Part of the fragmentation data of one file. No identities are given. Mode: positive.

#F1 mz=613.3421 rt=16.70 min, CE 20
89.9173 5
149.8633 5
187.8243 5
358.3520 5
398.9489 5
455.2090 5
459.5602 5
481.7194 5
547.2543 5
613.3417 100

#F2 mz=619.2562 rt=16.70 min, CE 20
98.9482 2
103.0389 2
119.9370 2
257.7924 2
266.7002 2
294.2077 2
440.4065 2
489.0944 2
558.0386 2
619.2559 100

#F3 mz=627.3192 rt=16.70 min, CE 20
120.0884 3
127.9017 3
165.1474 3
207.1949 3
294.2534 3
307.0984 3
338.2711 3
465.2072 3
534.2457 3
627.3200 100

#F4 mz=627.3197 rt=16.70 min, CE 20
59.9972 2
88.0051 2
165.8294 2
280.9499 3
293.2746 2
320.2362 2
377.7905 2
419.9384 3
575.9842 3
627.3198 100

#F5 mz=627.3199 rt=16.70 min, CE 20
134.0248 3
274.1602 3
295.0477 3
325.0983 3
461.8032 3
506.1055 3
515.5795 3
553.5488 3
602.2690 3
627.3197 100

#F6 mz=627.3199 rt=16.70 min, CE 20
50.9501 2
125.8306 2
129.9963 2
191.2155 2
195.0146 2
234.0277 2
280.0968 2
544.5826 2
585.0181 3
627.3199 100

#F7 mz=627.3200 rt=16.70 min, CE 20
109.9577 2
150.9499 2
171.0809 2
194.2392 2
250.2351 2
268.2292 2
314.3450 1
422.0216 2
596.0647 2
627.3198 100

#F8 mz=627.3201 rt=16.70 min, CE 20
60.0850 4
91.9094 3
200.1340 4
222.0537 4
280.0788 3
357.1153 4
485.7054 3
485.7673 4
564.3932 4
627.3204 100

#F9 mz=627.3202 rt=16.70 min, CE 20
50.9441 1
124.8490 3
175.0836 3
183.8095 2
252.0235 3
289.3113 3
433.9775 3
538.3807 3
627.3195 100

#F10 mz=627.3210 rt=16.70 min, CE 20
151.0630 3
153.8714 3
301.3581 3
349.1442 3
363.8412 3
427.0153 3
513.7073 3
527.7083 3
551.3910 3
627.3207 100

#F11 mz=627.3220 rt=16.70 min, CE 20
50.9989 3
112.0414 3
160.1719 3
189.1216 3
308.2868 3
319.2464 3
378.1147 3
524.3221 3
535.1462 3
627.3209 100

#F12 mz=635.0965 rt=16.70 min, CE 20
134.0740 3
159.1166 4
244.0019 4
287.0099 3
296.0695 5
340.0338 100
377.0914 13
418.9251 3
437.1118 4
633.1011 4

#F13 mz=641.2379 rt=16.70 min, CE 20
112.9707 2
310.3198 2
381.3725 2
496.1403 2
497.8857 2
525.8417 2
609.3585 2
621.8937 2
636.7549 2
641.2380 100

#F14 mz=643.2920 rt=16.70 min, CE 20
71.9381 3
163.0513 3
165.1666 3
268.9484 3
298.2407 3
305.0812 3
332.9333 3
413.0558 3
623.3894 3
643.2925 100

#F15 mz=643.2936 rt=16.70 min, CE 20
73.8913 3
178.2268 4
189.8408 3
236.9631 3
282.1513 3
376.2429 3
451.8515 3
533.1138 3
607.8860 3
643.2930 100

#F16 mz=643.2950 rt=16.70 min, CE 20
105.0508 3
141.9576 3
178.2138 4
231.8187 3
348.2665 3
407.1165 3
407.2266 3
521.1028 3
599.2693 4
643.2941 100

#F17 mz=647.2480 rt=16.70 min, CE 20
159.1174 2
169.1339 18
210.8314 2
249.0420 11
352.9985 3
355.6897 2
471.1732 3
471.2126 100
478.5277 2
647.2432 13

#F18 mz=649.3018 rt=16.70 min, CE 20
51.9497 4
120.8374 4
190.8272 4
199.9696 4
222.7926 4
251.0431 9
301.8100 4
376.9467 4
572.4444 4
649.3027 100

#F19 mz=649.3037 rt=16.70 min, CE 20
69.0636 3
144.0384 3
168.8483 3
251.0425 7
277.8205 3
340.0789 3
373.2003 3
453.9583 3
623.7360 3
649.3030 100

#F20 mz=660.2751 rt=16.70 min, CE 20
159.1172 3
176.0707 100
184.0975 3
309.1809 18
352.1032 3
359.1614 4
396.0624 6
407.2666 3
414.0676 3
484.2452 11

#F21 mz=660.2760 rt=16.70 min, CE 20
129.1473 3
176.0704 100
243.9767 3
291.1704 4
309.1804 12
352.1014 3
359.1604 3
427.9581 3
484.2438 17
566.6119 3

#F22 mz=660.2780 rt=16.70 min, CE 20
176.0710 100
178.2025 3
184.0968 3
291.1714 5
296.1820 3
309.1813 13
323.3694 3
355.2161 3
359.1615 6
484.2448 16

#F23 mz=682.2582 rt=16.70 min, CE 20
176.0031 2
177.1602 2
178.2312 3
218.8486 2
331.1632 13
464.8227 3
506.2265 100
543.2386 3
554.5698 3
682.2584 3

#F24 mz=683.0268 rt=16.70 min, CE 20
296.0693 16
304.0377 29
318.0529 6
322.0484 7
367.9993 9
386.0103 9
387.9659 100
405.9768 12
506.2254 5
647.0537 14

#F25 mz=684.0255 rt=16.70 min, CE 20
159.1168 3
296.0701 10
318.0524 3
370.9988 4
387.9651 9
388.9645 100
389.0112 3
406.9738 10
507.2288 3
648.0507 11

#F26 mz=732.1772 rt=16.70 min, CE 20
279.0901 5
297.1028 3
303.0909 5
321.1013 4
333.1017 10
375.1114 4
377.0915 100
377.1194 4
419.1025 8
437.1126 37

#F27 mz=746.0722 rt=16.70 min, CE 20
171.0807 18
316.0142 100
346.0257 10
376.0354 36
388.0354 41
389.0159 13
390.0151 95
432.0262 69
450.0363 34
490.0840 11

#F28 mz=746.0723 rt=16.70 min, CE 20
171.0806 19
315.0157 11
316.0144 100
346.0256 12
376.0357 36
388.0360 49
390.0151 96
432.0266 60
450.0369 39
490.0834 13

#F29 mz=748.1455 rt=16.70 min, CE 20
277.0521 18
296.0696 5
318.0523 5
319.0629 100
340.0325 3
349.0734 15
379.0832 11
393.0632 39
435.0741 19
453.0838 12

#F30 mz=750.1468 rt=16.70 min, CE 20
263.0212 7
319.0639 12
321.0635 100
322.0713 74
351.0734 22
352.0811 8
381.0850 11
395.0642 44
437.0738 10
455.0860 6

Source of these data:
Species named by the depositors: Homo sapiens
Dataset: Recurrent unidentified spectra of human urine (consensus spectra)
